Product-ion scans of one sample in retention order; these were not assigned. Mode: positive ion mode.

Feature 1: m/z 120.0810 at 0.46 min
moz 101.0584 rel 3; moz 120.0817 rel 100

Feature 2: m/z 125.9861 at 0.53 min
moz 84.9595 rel 100

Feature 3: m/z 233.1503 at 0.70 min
moz 86.0960 rel 100; moz 87.0997 rel 13; moz 118.9799 rel 14; moz 120.0615 rel 15; moz 132.0785 rel 14; moz 162.9915 rel 15
moz 178.1164 rel 18; moz 187.0098 rel 19; moz 212.9563 rel 25; moz 233.1536 rel 72

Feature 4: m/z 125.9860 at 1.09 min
moz 84.9598 rel 100; moz 99.0020 rel 12; moz 102.9702 rel 13; moz 120.9839 rel 4

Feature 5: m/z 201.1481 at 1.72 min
moz 76.0226 rel 8; moz 84.0844 rel 8; moz 86.0957 rel 100; moz 114.0996 rel 8; moz 130.0952 rel 12; moz 156.0735 rel 10
moz 156.1127 rel 18; moz 158.0923 rel 10; moz 175.1208 rel 50; moz 201.1467 rel 45

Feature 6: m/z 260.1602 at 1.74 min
moz 86.0973 rel 92; moz 101.0691 rel 36; moz 120.0800 rel 43; moz 129.0656 rel 65; moz 130.0863 rel 23; moz 132.1019 rel 100
moz 147.1151 rel 23; moz 189.1233 rel 26; moz 197.1309 rel 45; moz 242.1486 rel 27

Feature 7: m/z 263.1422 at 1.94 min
moz 84.0781 rel 6; moz 86.0966 rel 45; moz 87.0983 rel 15; moz 120.0824 rel 19; moz 129.1024 rel 15; moz 136.0762 rel 6
moz 150.0584 rel 27; moz 176.0867 rel 7; moz 217.1282 rel 8; moz 263.1402 rel 100

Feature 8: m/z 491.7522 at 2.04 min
moz 120.0807 rel 74; moz 240.1409 rel 31; moz 243.1342 rel 30; moz 255.1462 rel 54; moz 386.2014 rel 45; moz 419.7162 rel 38
moz 488.7354 rel 54; moz 489.2401 rel 53; moz 489.7379 rel 36; moz 491.7567 rel 100

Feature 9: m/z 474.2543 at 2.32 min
moz 86.0955 rel 100; moz 110.0710 rel 33; moz 129.1050 rel 39; moz 171.1154 rel 38; moz 215.1372 rel 66; moz 244.0959 rel 33
moz 247.1343 rel 41; moz 343.1550 rel 49; moz 455.2574 rel 35; moz 474.2575 rel 97

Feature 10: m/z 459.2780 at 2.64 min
moz 86.0973 rel 57; moz 133.0879 rel 41; moz 215.1377 rel 46; moz 228.1381 rel 69; moz 229.1560 rel 100; moz 231.1697 rel 59
moz 243.1338 rel 48; moz 327.2019 rel 54; moz 457.2690 rel 59; moz 459.2789 rel 82

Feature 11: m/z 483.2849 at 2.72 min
moz 86.0970 rel 70; moz 136.0744 rel 41; moz 187.1046 rel 67; moz 213.0867 rel 51; moz 215.1395 rel 40; moz 217.0815 rel 39
moz 223.1530 rel 50; moz 442.3012 rel 46; moz 481.2652 rel 100; moz 481.3121 rel 87

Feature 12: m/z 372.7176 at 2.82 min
moz 84.0464 rel 17; moz 86.0963 rel 100; moz 103.0539 rel 17; moz 120.0824 rel 29; moz 132.1026 rel 62; moz 200.1397 rel 17
moz 241.1288 rel 19; moz 245.1820 rel 16; moz 261.1419 rel 19; moz 371.1967 rel 18

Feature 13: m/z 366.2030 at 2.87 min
moz 86.0953 rel 46; moz 120.0798 rel 85; moz 132.1040 rel 32; moz 162.0965 rel 23; moz 173.1290 rel 22; moz 207.1140 rel 100
moz 235.1086 rel 85; moz 236.1143 rel 23; moz 364.1841 rel 28; moz 366.1992 rel 54

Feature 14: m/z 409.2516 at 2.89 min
moz 86.0966 rel 54; moz 120.0800 rel 52; moz 136.0759 rel 21; moz 166.0850 rel 17; moz 215.1398 rel 23; moz 243.1342 rel 34
moz 365.7298 rel 21; moz 390.1992 rel 16; moz 407.1962 rel 15; moz 409.2465 rel 100

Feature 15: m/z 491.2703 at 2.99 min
moz 86.0943 rel 32; moz 87.1006 rel 22; moz 116.0714 rel 24; moz 120.0828 rel 49; moz 143.1172 rel 22; moz 145.0626 rel 100
moz 229.1562 rel 37; moz 263.1407 rel 89; moz 489.2743 rel 45; moz 491.2744 rel 99

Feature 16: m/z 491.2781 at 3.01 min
moz 86.0966 rel 39; moz 120.0803 rel 68; moz 136.0785 rel 36; moz 145.0626 rel 48; moz 147.1130 rel 31; moz 187.1096 rel 28
moz 201.1196 rel 44; moz 263.1389 rel 100; moz 279.1302 rel 29; moz 375.1898 rel 38

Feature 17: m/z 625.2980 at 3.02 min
moz 120.0797 rel 43; moz 136.0765 rel 24; moz 187.1051 rel 30; moz 207.1102 rel 24; moz 215.1380 rel 29; moz 229.1516 rel 73
moz 235.1131 rel 22; moz 292.1313 rel 41; moz 622.3140 rel 43; moz 625.2903 rel 100

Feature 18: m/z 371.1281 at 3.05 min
moz 86.0964 rel 32; moz 120.0807 rel 11; moz 132.1009 rel 12; moz 148.0757 rel 36; moz 166.0865 rel 100; moz 273.1627 rel 18
moz 291.1690 rel 51; moz 292.1700 rel 8; moz 369.1879 rel 8; moz 371.1270 rel 9

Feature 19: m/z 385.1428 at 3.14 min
moz 86.0969 rel 4; moz 120.0821 rel 6; moz 124.0762 rel 10; moz 180.1022 rel 69; moz 181.1056 rel 10; moz 219.1160 rel 6
moz 260.0583 rel 4; moz 303.1702 rel 100; moz 304.1738 rel 17; moz 383.1998 rel 7

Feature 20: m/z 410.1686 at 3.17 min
moz 86.0980 rel 28; moz 120.0793 rel 20; moz 164.0833 rel 12; moz 203.0897 rel 13; moz 267.1117 rel 11; moz 277.1040 rel 10
moz 352.0943 rel 10; moz 408.1951 rel 20; moz 408.2610 rel 11; moz 410.1638 rel 100

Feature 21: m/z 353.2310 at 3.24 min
moz 86.0967 rel 100; moz 132.0793 rel 49; moz 134.0992 rel 73; moz 139.0513 rel 90; moz 144.0814 rel 53; moz 145.1039 rel 58
moz 229.1972 rel 61; moz 271.2105 rel 65; moz 289.2171 rel 69; moz 299.1991 rel 58

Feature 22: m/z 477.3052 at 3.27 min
moz 86.0962 rel 67; moz 155.0829 rel 15; moz 185.1652 rel 14; moz 199.1818 rel 42; moz 227.1757 rel 100; moz 263.1398 rel 48
moz 284.1261 rel 29; moz 340.2603 rel 25; moz 364.2205 rel 25; moz 477.3041 rel 52

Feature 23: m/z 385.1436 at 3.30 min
moz 116.0726 rel 8; moz 120.0829 rel 14; moz 124.0766 rel 12; moz 126.0907 rel 11; moz 180.1022 rel 100; moz 181.1051 rel 15
moz 303.1715 rel 35; moz 304.1775 rel 11; moz 305.1881 rel 24; moz 306.1798 rel 10

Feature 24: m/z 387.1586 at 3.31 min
moz 86.0983 rel 6; moz 116.0694 rel 5; moz 134.0965 rel 8; moz 180.1031 rel 100; moz 181.1020 rel 6; moz 303.1742 rel 13
moz 304.1759 rel 6; moz 305.1879 rel 18; moz 385.1673 rel 6; moz 385.2181 rel 14

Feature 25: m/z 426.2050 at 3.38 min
moz 86.0939 rel 11; moz 116.0701 rel 13; moz 120.0792 rel 13; moz 126.0952 rel 11; moz 147.0427 rel 10; moz 180.1030 rel 100
moz 305.1871 rel 40; moz 306.1927 rel 9; moz 424.1859 rel 36; moz 424.2361 rel 16

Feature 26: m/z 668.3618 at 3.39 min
moz 136.0753 rel 13; moz 187.1012 rel 9; moz 229.1543 rel 11; moz 249.1606 rel 21; moz 277.1561 rel 19; moz 278.1620 rel 9
moz 279.1364 rel 100; moz 665.3889 rel 12; moz 666.3458 rel 18; moz 668.3716 rel 32

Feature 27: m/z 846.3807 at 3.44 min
moz 120.0783 rel 13; moz 187.1449 rel 21; moz 219.1437 rel 15; moz 262.1153 rel 14; moz 302.1778 rel 35; moz 362.0847 rel 14
moz 807.9999 rel 26; moz 843.3953 rel 13; moz 844.4594 rel 15; moz 846.3795 rel 100

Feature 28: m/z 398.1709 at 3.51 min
moz 86.0947 rel 16; moz 158.0621 rel 11; moz 209.1099 rel 14; moz 213.1214 rel 21; moz 227.1186 rel 100; moz 228.1205 rel 21
moz 255.1132 rel 31; moz 256.1171 rel 10; moz 283.1081 rel 31; moz 398.1674 rel 62

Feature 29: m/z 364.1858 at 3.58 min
moz 86.0950 rel 38; moz 162.0946 rel 26; moz 203.1097 rel 25; moz 221.1322 rel 25; moz 331.1895 rel 24; moz 336.1942 rel 56
moz 348.2219 rel 27; moz 349.1887 rel 26; moz 362.2039 rel 28; moz 364.1832 rel 100

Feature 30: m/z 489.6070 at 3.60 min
moz 104.0525 rel 25; moz 120.0810 rel 30; moz 129.1002 rel 20; moz 145.0973 rel 37; moz 173.0922 rel 21; moz 173.1294 rel 100
moz 201.1239 rel 89; moz 229.1547 rel 32; moz 263.1381 rel 18; moz 487.3297 rel 23

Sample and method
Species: Mus musculus
MS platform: maXis
Health: FVB NASH driven HCC, CD8ko
Time: 5 months
Genotype: Cd8a knockout
Treatment: high-fat diet
Method: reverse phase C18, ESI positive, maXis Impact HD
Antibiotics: none
Extract: ethanol-water (9:1)
Strain: FVB
Material: feces
Title: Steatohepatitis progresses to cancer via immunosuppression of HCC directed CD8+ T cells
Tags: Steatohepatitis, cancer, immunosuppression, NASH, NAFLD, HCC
